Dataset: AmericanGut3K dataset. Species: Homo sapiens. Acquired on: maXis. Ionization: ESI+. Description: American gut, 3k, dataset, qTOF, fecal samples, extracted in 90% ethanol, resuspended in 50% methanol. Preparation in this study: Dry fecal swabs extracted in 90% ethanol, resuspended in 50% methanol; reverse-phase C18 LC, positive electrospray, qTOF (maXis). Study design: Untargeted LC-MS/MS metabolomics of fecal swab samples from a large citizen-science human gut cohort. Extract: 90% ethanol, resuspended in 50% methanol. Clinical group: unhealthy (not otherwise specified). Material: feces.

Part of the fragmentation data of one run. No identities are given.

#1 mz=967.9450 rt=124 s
**major** 822.8820; 821.8902; 803.8818; 730.8304; 374.9816
**minor** 804.8690; 626.7971; 602.9081; 528.8719; 501.8938

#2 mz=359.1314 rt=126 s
**major** 287.1462; 199.0478; 121.0720
**minor** 341.1773; 315.1455; 271.1329; 199.1268; 193.0926; 139.0798; 128.1034

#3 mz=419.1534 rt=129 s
**major** 376.1694; 375.1597; 357.1541; 349.1107; 347.1663; 329.1602; 259.0682; 199.0389
**minor** 233.0900; 121.0738

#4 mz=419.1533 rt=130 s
**major** 419.1534; 375.1641; 357.1506; 329.1566; 259.0683; 241.0546
**minor** 376.1651; 349.1126; 347.1775; 330.1568

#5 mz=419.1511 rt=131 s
**major** 376.1647; 375.1607; 357.1514; 329.1579; 259.0670; 241.0583
**minor** 358.1605; 347.1725; 256.1172; 251.0678

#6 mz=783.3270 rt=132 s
**major** 404.1596; 403.1589; 401.1406; 359.1664; 331.1742; 243.0731
**minor** 360.1762; 332.1747; 244.0780; 241.0583

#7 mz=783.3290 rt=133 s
**major** 404.1588; 403.1591; 359.1694; 331.1714; 243.0735
**minor** 405.1332; 357.1543; 332.1733; 244.0728; 217.0938

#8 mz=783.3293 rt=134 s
**major** 404.1570; 403.1587; 359.1688; 331.1723; 243.0724
**minor** 405.1552; 341.1624; 332.1782; 244.0762; 217.0917

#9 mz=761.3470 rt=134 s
**major** 381.1747; 319.1758; 195.1113; 150.0900
**minor** 382.1803; 337.1891; 320.1765; 276.1386; 196.1173; 178.0855

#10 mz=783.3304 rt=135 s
**major** 403.1564; 359.1670; 331.1746; 243.0724
**minor** 404.1583; 360.1591; 357.1513; 341.1562; 276.1055; 217.0942

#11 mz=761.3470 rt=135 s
**major** 382.1774; 381.1771; 319.1761; 195.1112; 178.0856; 150.0912
**minor** 403.1775; 276.1310; 248.1368; 99.0922

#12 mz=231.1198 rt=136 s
**major** 231.1201; 219.0682; 183.0786; 115.0826
**minor** 214.9933; 197.0748; 192.0848; 174.0695; 166.1186; 106.0666

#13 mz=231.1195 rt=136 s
**major** 231.1183; 219.0685; 183.0776
**minor** 197.0759; 195.0287; 192.0812; 189.1919; 184.0785; 152.0587; 150.0929

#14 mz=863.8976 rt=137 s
**major** 863.8989; 846.8865; 845.8929; 804.8881; 626.7704; 431.0123
**minor** 602.9125; 584.8947; 357.9584; 204.9118

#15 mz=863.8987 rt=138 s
**major** 845.8953; 803.8857; 626.7814; 602.9229; 491.0187; 451.8211; 374.9839; 301.9290
**minor** 846.8619; 500.8802

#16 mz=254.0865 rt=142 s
**major** 254.0878; 237.0603; 219.0486; 148.0423; 146.9906; 131.0156; 118.9973; 102.0354; 101.0603; 83.0484

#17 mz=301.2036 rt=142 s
**major** 283.1739; 133.0844; 89.0584
**minor** 285.1773; 284.1776; 239.1472; 195.1203; 177.1108; 134.0878; 90.0623

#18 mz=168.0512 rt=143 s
**major** 168.0535; 155.0436; 139.0502
**minor** 150.9946; 148.0531; 145.0140; 144.0001; 137.0221; 126.0417; 125.9890

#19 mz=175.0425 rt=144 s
**major** 175.0423; 155.0467; 147.0899; 146.0397
**minor** 146.0965; 142.0451; 133.0327; 122.0388; 113.9626; 111.0158

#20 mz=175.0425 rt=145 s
**major** 175.0427; 155.0450; 147.0881; 146.0411
**minor** 142.0409; 103.0917; 100.0250; 87.0420

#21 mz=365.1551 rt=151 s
**major** 365.1559; 363.1613
**minor** 322.1346; 305.1614; 287.1240; 277.0953; 235.1404; 183.0759; 182.0817; 139.0514

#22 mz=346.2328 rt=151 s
**major** 328.2038; 327.1995; 177.1110; 133.0844; 89.0587
**minor** 344.2264; 329.2067; 283.1753; 239.1473; 221.1386

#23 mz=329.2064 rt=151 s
**major** 327.1999; 177.1106; 133.0847; 89.0585
**minor** 283.1741; 239.1473; 221.1371; 178.1133; 134.0879; 90.0618

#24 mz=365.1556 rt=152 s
**major** 365.1582; 363.1619
**minor** 306.1632; 305.1557

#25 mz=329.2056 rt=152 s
**major** 327.2000; 177.1108; 133.0847; 89.0584
**minor** 329.2082; 283.1731; 239.1454; 221.1382; 178.1147; 134.0882

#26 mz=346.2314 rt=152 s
**major** 328.2035; 327.1999; 177.1107; 133.0844; 89.0585
**minor** 344.2270; 329.2036; 283.1719; 239.1476; 221.1356

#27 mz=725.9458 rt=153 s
**major** 725.9458; 599.0372; 598.0348; 523.9973; 506.9752; 461.9573; 432.9322; 358.8939
**minor** 600.0242; 399.9300

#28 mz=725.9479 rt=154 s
**major** 725.9421; 599.0416; 598.0324; 524.0010; 506.9776; 432.9329
**minor** 461.9570; 449.9557; 375.9219; 358.8977

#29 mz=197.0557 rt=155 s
**major** 197.0565; 168.0548; 146.0412
**minor** 163.0638; 155.0456; 145.0150; 139.0497; 137.0657; 137.0388; 124.0252

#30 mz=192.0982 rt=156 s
**major** 192.1009; 87.0563
**minor** 167.9690; 163.9715; 163.1164; 133.9812; 125.0667; 91.9481

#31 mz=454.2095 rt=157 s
**major** 410.2215; 295.1256; 294.1215; 268.1397; 223.1220
**minor** 452.1973; 393.2277; 224.1245; 211.1088; 135.0899

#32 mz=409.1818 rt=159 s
**major** 409.1830; 407.1873
**minor** 363.2231; 349.1844; 324.1437; 240.1193; 213.0805; 205.0898; 189.0662; 160.0431

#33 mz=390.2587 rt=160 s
**major** 388.2522; 372.2301; 371.2260; 177.1109; 133.0845; 89.0587
**minor** 373.2316; 327.2007; 283.1736; 221.1359

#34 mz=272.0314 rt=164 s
**major** 156.0099
**minor** 272.0315; 177.9732; 158.0065; 157.0122; 120.0513; 116.0252; 108.0434; 92.0479

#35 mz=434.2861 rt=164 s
**major** 432.2802; 416.2564; 415.2531; 177.1110; 133.0847; 89.0587
**minor** 417.2595; 327.2004; 265.1643; 221.1373

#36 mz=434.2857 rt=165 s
**major** 432.2792; 416.2568; 415.2532; 177.1109; 133.0846; 89.0586
**minor** 417.2585; 371.2254; 265.1653; 221.1372

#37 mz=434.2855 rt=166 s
**major** 432.2788; 416.2565; 415.2533; 177.1107; 133.0844; 89.0585
**minor** 417.2584; 371.2273; 327.2031; 221.1373

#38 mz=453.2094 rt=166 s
**major** 451.2144
**minor** 453.2112; 394.2135; 393.2088

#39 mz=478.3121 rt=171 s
**major** 476.3060; 460.2823; 459.2794; 177.1110; 133.0847; 89.0586
**minor** 461.2859; 265.1628; 249.1167; 221.1380

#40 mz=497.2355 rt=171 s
**major** 497.2344; 495.2396
**minor** 495.1927; 458.6661; 438.2365; 437.2355; 364.1599; 133.0841; 111.0416; 89.0583

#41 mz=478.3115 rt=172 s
**major** 476.3062; 460.2831; 459.2798; 177.1111; 133.0847; 89.0586
**minor** 461.2840; 265.1633; 249.1163; 221.1373

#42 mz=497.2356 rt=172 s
**major** 495.2406
**minor** 497.2400; 438.2380; 437.2359

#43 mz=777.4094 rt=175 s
**major** 777.4100
**minor** 756.4223; 654.6533; 503.7112; 459.0323; 420.2027; 352.0704; 248.8714; 136.0729; 89.0604

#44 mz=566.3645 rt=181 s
**major** 564.3585; 548.3361; 547.3323; 177.1108; 133.0847; 89.0586
**minor** 566.3644; 549.3383; 221.1369; 87.0427

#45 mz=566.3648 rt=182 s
**major** 564.3589; 548.3353; 547.3323; 177.1108; 133.0847; 89.0586
**minor** 566.3636; 549.3369; 221.1370; 87.0434

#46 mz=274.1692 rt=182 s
**major** 177.1098; 133.0854; 124.0789; 102.0657; 89.0577
**minor** 274.1706; 155.0966; 146.0910; 134.0888; 80.0530

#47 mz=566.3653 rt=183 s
**major** 564.3589; 548.3365; 547.3328; 177.1109; 133.0849; 89.0587
**minor** 566.3652; 549.3377; 221.1376; 134.0887

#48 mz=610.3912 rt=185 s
**major** 608.3853; 591.3584; 133.0847; 89.0585
**minor** 610.3915; 593.3633; 592.3625; 265.1630; 221.1379; 177.1110

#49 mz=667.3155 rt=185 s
**major** 667.3149
**minor** 665.3776; 665.2839; 664.3676; 629.3068; 613.3304; 610.3192; 609.3101; 133.0870; 89.0605

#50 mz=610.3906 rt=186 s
**major** 608.3851; 591.3583; 133.0848; 89.0586
**minor** 610.3915; 593.3643; 592.3615; 265.1634; 221.1371; 177.1108

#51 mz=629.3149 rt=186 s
**major** 629.3162; 627.3198
**minor** 627.2335; 570.3138; 569.3152; 315.6597; 315.1571; 177.1094; 133.0860; 89.0592

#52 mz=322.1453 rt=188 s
**major** 322.1457; 168.0531
**minor** 251.0787; 207.0562; 183.0792; 181.0595; 164.0705; 159.0488; 146.0411; 145.0143

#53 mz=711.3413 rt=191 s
**major** 711.3426
**minor** 709.4134; 708.3834; 707.4009; 657.3674; 654.3351; 653.3364; 309.1884; 133.0842; 89.0589

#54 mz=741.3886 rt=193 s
**major** 741.3886
**minor** 739.4463; 738.4366; 737.4318; 721.4206; 720.4021; 679.4061; 359.1765; 133.0853; 89.0572

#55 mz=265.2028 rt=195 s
**major** 265.2026; 244.1792; 235.1738
**minor** 256.2009; 245.1847; 215.1763; 207.1613; 206.1721; 198.1554; 88.0734

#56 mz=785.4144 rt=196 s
**major** 785.4151
**minor** 783.4680; 782.4637; 781.4661; 765.4379; 764.4359; 133.0852; 89.0579

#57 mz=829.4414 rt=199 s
**major** 829.4409
**minor** 827.4905; 826.4883; 825.4860; 808.4637; 177.1113; 155.0692; 134.0878; 133.0838; 89.0585

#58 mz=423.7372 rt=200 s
**major** 415.7223; 415.2225; 404.2327; 393.2088; 274.1396; 252.1250; 177.1106; 133.0847; 111.0422; 89.0591

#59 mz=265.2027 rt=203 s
**major** 265.2025; 244.1793; 235.1739
**minor** 256.1976; 245.1833; 236.1764; 215.1766; 207.1611; 198.1556; 88.0744

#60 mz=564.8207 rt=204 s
**major** 557.3166; 556.8098; 556.3082; 545.3169; 437.2347; 349.1840; 177.1099; 133.0843; 89.0586; 87.0421

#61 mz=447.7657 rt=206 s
**major** 439.2508; 221.1387; 210.1165; 188.1017; 177.1102; 166.0900; 144.0760; 133.0847; 89.0584
**minor** 439.7511

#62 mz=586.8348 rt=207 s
**major** 579.3239; 578.8266; 578.3229; 575.8450; 567.8315; 567.3296; 393.2085; 177.1107; 133.0840; 89.0588

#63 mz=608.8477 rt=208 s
**major** 601.3381; 600.8359; 600.3361; 597.8597; 589.3468; 437.2350; 393.2061; 177.1093; 133.0846; 89.0586

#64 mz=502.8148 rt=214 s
**major** 501.2618; 221.1381; 199.1249; 188.1008; 177.1116; 166.0882; 155.0993; 133.0849; 89.0585; 87.0421

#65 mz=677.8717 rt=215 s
**major** 677.8698; 675.3881; 674.8840; 674.3557; 666.8754; 666.3755; 133.0846; 89.0590
**minor** 481.2629; 177.1113

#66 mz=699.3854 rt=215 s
**major** 699.3802; 697.4025; 696.8934; 696.3707; 688.8900; 688.3879
**minor** 689.3957; 481.2613; 133.0842; 89.0583

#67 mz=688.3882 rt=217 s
**major** 688.3905; 686.4117; 686.0103; 685.9103; 677.3984; 437.2344; 177.1105; 133.0841; 89.0580; 87.0420

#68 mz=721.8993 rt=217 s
**major** 721.8954; 719.9144; 719.4114; 718.9064; 718.3820; 710.9023; 710.3992; 133.0847; 89.0587
**minor** 711.4070

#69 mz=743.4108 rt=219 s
**major** 743.4053; 741.4229; 740.9207; 740.4002; 732.9196; 732.4135; 133.0847; 89.0584
**minor** 733.4176; 177.1093

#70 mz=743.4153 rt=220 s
**major** 743.4080; 741.4246; 740.9279; 740.3965; 732.9166; 732.4151; 133.0841; 89.0588
**minor** 481.2610; 177.1127

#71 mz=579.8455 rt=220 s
**major** 579.8428; 572.3359; 571.8329; 571.3331; 568.8527; 563.2701; 193.0480; 177.1105; 133.0844; 89.0592

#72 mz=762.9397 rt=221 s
**major** 762.9368; 760.9709; 760.4624; 755.4336; 754.9284; 754.4268; 752.4545; 751.9502; 133.0853; 89.0585

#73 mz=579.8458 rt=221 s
**major** 579.8450; 571.8278; 571.3349; 569.3569; 563.2679; 221.1369; 193.0473; 177.1100; 133.0853; 89.0582

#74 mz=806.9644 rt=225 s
**major** 806.9595; 804.9889; 804.4951; 798.9549; 798.4424; 796.4733; 795.9864; 177.1113; 133.0852; 89.0581

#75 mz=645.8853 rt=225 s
**major** 645.8862; 643.9141; 643.4092; 637.8705; 637.3725; 635.4004; 634.8867; 177.1115; 133.0844; 89.0583

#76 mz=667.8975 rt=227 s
**major** 667.8990; 665.9260; 665.4163; 659.3840; 657.4080; 193.0486; 177.1092; 133.0840; 89.0589
**minor** 656.9068

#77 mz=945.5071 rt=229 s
**major** 945.5125; 457.3694; 440.3590; 439.3573; 422.3495; 421.3472; 339.0890; 159.0282; 141.0171
**minor** 589.4095

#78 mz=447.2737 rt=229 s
**major** 177.1097; 155.0975; 133.0846; 124.0801; 102.0671; 89.0590
**minor** 221.1374; 168.1076; 131.0682; 80.0536

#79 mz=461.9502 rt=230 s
**major** 460.3430; 221.1377; 177.1113; 155.0980; 146.0931; 133.0847; 124.0801; 102.0664; 89.0586; 80.0533

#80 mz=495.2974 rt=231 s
**major** 495.2972; 415.3392; 414.3360; 397.3273; 396.3259; 89.0588
**minor** 177.1097; 166.0887; 144.0762; 133.0835

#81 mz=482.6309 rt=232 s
**major** 221.1380; 188.1022; 177.1124; 166.0879; 155.0991; 144.0767; 133.0842; 124.0796; 89.0586; 80.0533

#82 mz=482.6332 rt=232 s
**major** 188.1028; 177.1126; 166.0900; 144.0757; 133.0846; 102.0680; 89.0582
**minor** 199.1278; 155.1001; 146.0921

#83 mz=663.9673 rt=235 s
**major** 663.9705; 372.8201
**minor** 662.3309; 661.4079; 661.3588; 647.2870; 303.1702; 203.0663; 177.1115; 89.0568

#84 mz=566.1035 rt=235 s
**major** 566.1035
**minor** 563.3740; 563.3395; 290.9452; 272.9407; 246.9199; 180.0970; 133.0863; 100.1098; 89.0579

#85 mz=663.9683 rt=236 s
**major** 663.9674; 372.8184
**minor** 661.3472; 644.3248; 525.2875; 372.7815; 221.1414; 203.0668; 177.1093; 133.0866

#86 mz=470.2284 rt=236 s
**major** 470.2269; 346.1448; 345.1422
**minor** 468.3074; 347.1031; 327.1339; 317.1499; 285.1233; 226.1098; 213.1011

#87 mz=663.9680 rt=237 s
**major** 663.9724; 372.8200; 133.0850
**minor** 662.3712; 643.3390; 398.8381; 303.1777; 217.9242; 177.1120; 89.0589

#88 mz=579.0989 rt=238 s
**major** 579.0968; 246.9229
**minor** 577.3173; 370.9033; 247.9249; 244.0950; 221.1468; 177.1115; 133.0843; 89.0590

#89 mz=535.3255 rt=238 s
**major** 221.1372; 199.1241; 177.1110; 155.0973; 146.0934; 133.0851; 124.0792; 89.0583
**minor** 243.1510; 102.0650

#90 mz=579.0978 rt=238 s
**major** 579.0994; 246.9233
**minor** 577.2809; 317.9979; 247.9238; 244.0967; 216.1006; 177.1109; 133.0833; 89.0596

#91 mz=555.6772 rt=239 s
**major** 221.1381; 177.1109; 166.0895; 155.0977; 144.0767; 133.0852; 89.0587
**minor** 199.1203; 124.0794; 80.0544

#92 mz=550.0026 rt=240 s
**major** 243.1496; 221.1374; 199.1262; 177.1086; 155.0996; 146.0922; 133.0847; 124.0781; 102.0665; 89.0573

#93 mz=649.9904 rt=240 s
**major** 649.9875; 648.4189; 560.9067; 372.8158; 147.0419; 89.0594
**minor** 179.0925; 177.1066; 137.0578; 131.0697

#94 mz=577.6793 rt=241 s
**major** 246.9241; 221.1397; 199.1250; 177.1108; 155.0992; 133.0841; 124.0790; 89.0585
**minor** 146.0932; 87.0409

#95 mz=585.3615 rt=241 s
**major** 582.0976; 243.1500; 221.1373; 188.1039; 177.1106; 155.0983; 133.0847; 124.0786; 102.0658; 89.0591

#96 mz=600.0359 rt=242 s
**major** 221.1367; 199.1235; 177.1112; 155.0999; 144.0791; 133.0842; 131.0671; 124.0794; 102.0664; 89.0588

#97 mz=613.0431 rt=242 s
**major** 611.3491; 303.1622; 254.1442; 243.1503; 221.1366; 180.0991; 177.1084; 144.0740; 133.0870; 89.0587

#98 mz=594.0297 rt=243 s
**major** 243.1521; 221.1355; 199.1226; 190.1183; 177.1087; 155.0997; 133.0840; 124.0795; 89.0579
**minor** 102.0655

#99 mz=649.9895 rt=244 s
**major** 649.9903; 391.9511; 372.8195; 265.0456
**minor** 647.9683; 578.9160; 560.9064; 392.9513; 213.1388; 133.0830

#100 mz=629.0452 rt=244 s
**major** 629.0396; 243.1508; 221.1388; 199.1222; 188.0986; 177.1117; 133.0841; 102.0669; 89.0586; 80.0533
